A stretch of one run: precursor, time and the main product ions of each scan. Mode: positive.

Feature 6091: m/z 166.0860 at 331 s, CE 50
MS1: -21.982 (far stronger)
166.0836 | 73
161.8972 | 7
159.5959 | 8
120.0808 | 100
91.8421 | 7
79.3093 | 9
56.1549 | 8
52.6430 | 8
52.5920 | 8
42.3691 | 8

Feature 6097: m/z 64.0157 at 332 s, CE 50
58.4750 | 85
55.6192 | 86
54.0519 | 95
47.6939 | 91
44.4293 | 80
42.9820 | 100

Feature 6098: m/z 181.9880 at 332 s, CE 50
139.1216 | 98
86.1182 | 95
50.9794 | 100

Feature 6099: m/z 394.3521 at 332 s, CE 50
296.9160 | 97
255.2169 | 96
254.8383 | 86
130.9473 | 100

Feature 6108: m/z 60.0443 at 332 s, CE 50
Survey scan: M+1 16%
60.0443 | 100
46.0237 | 1
43.0178 | 36
42.0337 | 2

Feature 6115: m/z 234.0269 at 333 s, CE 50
211.6269 | 96
142.2186 | 93
94.9858 | 100
85.7076 | 88

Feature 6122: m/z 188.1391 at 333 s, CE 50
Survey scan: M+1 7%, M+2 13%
167.6376 | 89
146.3467 | 99
119.1721 | 80
76.4683 | 75
50.3624 | 100

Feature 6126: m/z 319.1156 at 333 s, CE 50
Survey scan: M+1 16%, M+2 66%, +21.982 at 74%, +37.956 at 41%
207.0405 | 83
176.1289 | 100
108.1956 | 51
86.0968 | 72
60.8828 | 57
57.2811 | 54

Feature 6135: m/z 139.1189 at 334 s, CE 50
139.1201 | 5
92.1102 | 100
74.0866 | 15
47.0532 | 8
44.0486 | 2

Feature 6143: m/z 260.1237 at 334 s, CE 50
260.1227 | 73
228.0977 | 99
60.0809 | 100
58.0650 | 69

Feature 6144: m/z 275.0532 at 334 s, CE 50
220.1315 | 40
188.0224 | 45
144.1021 | 100
132.1024 | 50

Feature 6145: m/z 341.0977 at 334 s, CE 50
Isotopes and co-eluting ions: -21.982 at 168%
165.3595 | 87
154.1234 | 100
134.4974 | 85
104.4925 | 77
101.7869 | 74
100.3215 | 74
96.8333 | 85

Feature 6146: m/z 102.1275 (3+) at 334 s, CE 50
117.3822 | 9
106.9663 | 11
102.1277 | 100
88.5595 | 9
74.0962 | 10
65.2062 | 9

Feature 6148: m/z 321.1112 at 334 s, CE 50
286.7561 | 90
113.5597 | 90
101.3657 | 83
64.0537 | 84
55.2355 | 100
53.7190 | 94
53.6908 | 80

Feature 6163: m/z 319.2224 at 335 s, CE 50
207.0400 | 86
176.1288 | 100
86.0966 | 48
85.0287 | 36
62.9675 | 34
60.0811 | 40

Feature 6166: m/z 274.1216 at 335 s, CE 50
139.0327 | 100
130.8280 | 41
110.1901 | 42
74.9852 | 40

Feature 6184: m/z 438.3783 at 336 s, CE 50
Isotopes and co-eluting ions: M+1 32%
201.6426 | 49
182.2247 | 46
182.0408 | 51
94.5240 | 52
89.0597 | 100

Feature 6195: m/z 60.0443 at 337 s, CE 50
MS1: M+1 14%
60.0444 | 100
43.0178 | 37
42.0338 | 2

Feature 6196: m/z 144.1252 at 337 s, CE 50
144.1255 | 10
102.0549 | 12
84.0807 | 79
58.0651 | 100

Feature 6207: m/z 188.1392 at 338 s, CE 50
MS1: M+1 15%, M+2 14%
146.1087 | 79
83.3823 | 99
46.9071 | 100

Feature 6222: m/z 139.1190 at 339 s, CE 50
139.1198 | 5
92.1102 | 100
74.0866 | 14
47.0532 | 9
44.0486 | 2

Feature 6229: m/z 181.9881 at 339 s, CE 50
96.9717 | 100
86.7287 | 76
49.1513 | 79
45.0997 | 90

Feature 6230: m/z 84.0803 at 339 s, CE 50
84.0807 | 100
59.9738 | 19
49.9331 | 17
42.0338 | 80

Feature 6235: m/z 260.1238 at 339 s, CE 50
219.4928 | 91
182.6452 | 98
181.0697 | 100
126.2919 | 86
125.9389 | 99
113.3236 | 85
98.3310 | 100
95.4239 | 92
77.6208 | 83
70.6666 | 90
69.7972 | 85
69.6568 | 88
63.9658 | 96

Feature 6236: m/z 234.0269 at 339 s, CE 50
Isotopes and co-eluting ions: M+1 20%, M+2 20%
125.1332 | 100
79.0075 | 81
54.0322 | 82
50.0668 | 74

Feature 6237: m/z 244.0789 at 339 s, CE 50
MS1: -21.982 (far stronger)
205.0754 | 58
149.2617 | 60
112.0508 | 100
104.6700 | 73
61.3119 | 57
54.4572 | 60
54.4539 | 58

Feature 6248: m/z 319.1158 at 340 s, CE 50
207.0415 | 38
179.6503 | 25
176.1285 | 100
171.3783 | 22
85.0281 | 45
83.6370 | 21
69.3773 | 25

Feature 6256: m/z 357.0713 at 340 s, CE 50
205.2297 | 98
169.9474 | 89
104.0653 | 78
74.9567 | 100

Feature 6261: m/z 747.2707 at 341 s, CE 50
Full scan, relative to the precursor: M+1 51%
616.1785 | 100
598.9734 | 8
557.1645 | 50
498.1502 | 43
497.1428 | 25
483.1262 | 15
236.1015 | 8
182.9169 | 8
170.9579 | 11
119.0346 | 7

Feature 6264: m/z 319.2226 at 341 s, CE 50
250.1732 | 18
230.0582 | 27
223.7774 | 22
176.1287 | 100
154.9718 | 18
104.0307 | 23
97.9739 | 19
95.0368 | 22
85.0288 | 27

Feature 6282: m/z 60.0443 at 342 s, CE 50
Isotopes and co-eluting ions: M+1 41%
60.0443 | 100
43.0178 | 36
42.0337 | 2

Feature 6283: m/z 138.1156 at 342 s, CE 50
92.1103 | 50
91.1133 | 20
91.1069 | 100
73.0834 | 22

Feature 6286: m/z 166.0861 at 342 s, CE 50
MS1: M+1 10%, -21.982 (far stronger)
166.0838 | 100
131.6273 | 6
120.0808 | 66
47.8382 | 5
43.2680 | 6

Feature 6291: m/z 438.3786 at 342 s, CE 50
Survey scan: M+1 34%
406.7906 | 53
343.6740 | 55
144.8219 | 61
89.0600 | 100

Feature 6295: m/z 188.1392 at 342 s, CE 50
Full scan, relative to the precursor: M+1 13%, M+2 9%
150.8501 | 32
146.0606 | 100
118.0651 | 100
110.3205 | 28
109.7777 | 32
69.1957 | 33
50.8683 | 39

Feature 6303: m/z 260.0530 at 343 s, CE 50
258.4919 | 82
246.8003 | 100
93.8393 | 73
88.9624 | 82

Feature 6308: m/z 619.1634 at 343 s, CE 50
619.1697 | 100
560.1550 | 40
501.1369 | 57
117.9728 | 23

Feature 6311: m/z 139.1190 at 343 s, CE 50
139.1228 | 10
92.1102 | 100
74.0866 | 17
62.0722 | 1
47.0532 | 9
44.0487 | 2

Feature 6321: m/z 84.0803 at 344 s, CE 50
84.0807 | 100
59.7742 | 18
47.0998 | 19
43.4223 | 18
42.0338 | 51

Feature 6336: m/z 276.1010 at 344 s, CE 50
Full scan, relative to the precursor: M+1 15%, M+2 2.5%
201.0890 | 100
154.3901 | 69
129.2241 | 76
57.9594 | 72

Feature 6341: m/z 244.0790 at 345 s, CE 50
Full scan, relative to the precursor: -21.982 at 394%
244.0783 | 94
154.5303 | 93
110.7213 | 95
84.8095 | 87
77.3768 | 94
73.9306 | 96
68.1117 | 100
67.2582 | 90
63.7136 | 90
50.5190 | 90

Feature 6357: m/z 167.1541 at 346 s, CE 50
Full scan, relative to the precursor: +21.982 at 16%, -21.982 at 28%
167.1547 | 100
122.3250 | 16
64.0813 | 17

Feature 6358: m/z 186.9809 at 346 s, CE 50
148.7789 | 75
139.9910 | 70
118.9671 | 100
94.6032 | 61
89.5912 | 67
47.3694 | 60

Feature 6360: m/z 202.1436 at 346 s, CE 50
202.1438 | 12
171.1947 | 4
144.1019 | 100
58.0654 | 5

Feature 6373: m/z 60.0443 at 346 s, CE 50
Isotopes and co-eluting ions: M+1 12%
60.0443 | 100
43.0178 | 38
42.0337 | 2

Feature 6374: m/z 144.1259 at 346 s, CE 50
144.1258 | 8
102.0550 | 13
98.0963 | 6
84.0807 | 75
58.0651 | 100

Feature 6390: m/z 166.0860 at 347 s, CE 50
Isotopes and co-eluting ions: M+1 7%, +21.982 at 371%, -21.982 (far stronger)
166.0840 | 100
131.4645 | 9
120.0806 | 96
77.8724 | 13

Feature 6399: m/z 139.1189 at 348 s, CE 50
124.1005 | 3
121.0401 | 4
111.0916 | 5
92.1102 | 100
76.0798 | 3
74.0867 | 14
73.9714 | 3
47.0533 | 11

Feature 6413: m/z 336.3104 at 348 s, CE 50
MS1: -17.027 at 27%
206.8235 | 86
171.5390 | 100
70.1156 | 89
59.8969 | 78

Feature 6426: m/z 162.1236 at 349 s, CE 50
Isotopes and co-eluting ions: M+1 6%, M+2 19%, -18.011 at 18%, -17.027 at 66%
111.9406 | 93
68.1620 | 100
49.7157 | 78
42.2737 | 89

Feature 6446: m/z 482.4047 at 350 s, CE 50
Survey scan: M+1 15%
368.0155 | 79
357.3974 | 88
89.0602 | 100
64.4219 | 75

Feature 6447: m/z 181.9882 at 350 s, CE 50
105.3753 | 90
50.9271 | 100
49.3562 | 85

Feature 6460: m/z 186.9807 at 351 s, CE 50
164.4430 | 97
119.9759 | 100
118.5137 | 91
47.9958 | 85
42.5076 | 100

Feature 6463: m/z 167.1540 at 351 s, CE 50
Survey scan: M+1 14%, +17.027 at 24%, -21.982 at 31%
167.1551 | 100
84.9598 | 28
82.5962 | 24
69.1733 | 25
41.2306 | 23

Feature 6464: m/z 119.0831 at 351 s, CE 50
60.0762 | 100
59.0730 | 69
59.0686 | 48
58.0651 | 38

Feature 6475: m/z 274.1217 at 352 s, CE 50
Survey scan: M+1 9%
230.1333 | 44
171.0589 | 34
139.0329 | 100
69.4143 | 30
57.1746 | 28
51.5930 | 29

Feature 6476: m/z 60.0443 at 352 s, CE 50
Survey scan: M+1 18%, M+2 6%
60.0444 | 100
43.0178 | 40
42.0337 | 1

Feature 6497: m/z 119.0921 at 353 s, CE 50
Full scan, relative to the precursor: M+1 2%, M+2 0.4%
119.0899 | 100
60.0763 | 13
59.0730 | 8
59.0686 | 5
58.0651 | 4

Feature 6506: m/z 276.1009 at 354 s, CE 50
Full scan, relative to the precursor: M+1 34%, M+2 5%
200.0853 | 100
141.0120 | 34
131.4267 | 13
74.1623 | 11
72.1309 | 12
60.0808 | 15

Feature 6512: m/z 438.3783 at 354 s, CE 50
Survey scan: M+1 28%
273.5227 | 97
182.2135 | 98
133.0856 | 100
51.8002 | 100

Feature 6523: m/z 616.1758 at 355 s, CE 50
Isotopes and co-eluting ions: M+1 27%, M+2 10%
616.1763 | 100
557.1626 | 92
498.1486 | 95
497.1416 | 58
483.1311 | 14
482.1203 | 9
471.8885 | 6
468.0998 | 11
247.7791 | 6

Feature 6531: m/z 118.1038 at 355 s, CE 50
59.0729 | 100
58.0651 | 43

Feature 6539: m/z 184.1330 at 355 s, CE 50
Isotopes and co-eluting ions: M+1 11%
184.1331 | 100
51.7905 | 2

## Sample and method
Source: Homo sapiens (uninfected)
MS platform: Thermo Orbitrap Exploris 240
This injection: time: 12 h; dose: 41 µM; material: red blood cells; health: uninfected; chromatography: HILIC; Atlantis Premier BEH Z-HILIC (100 x 2.1mm, 1.7um)
Title: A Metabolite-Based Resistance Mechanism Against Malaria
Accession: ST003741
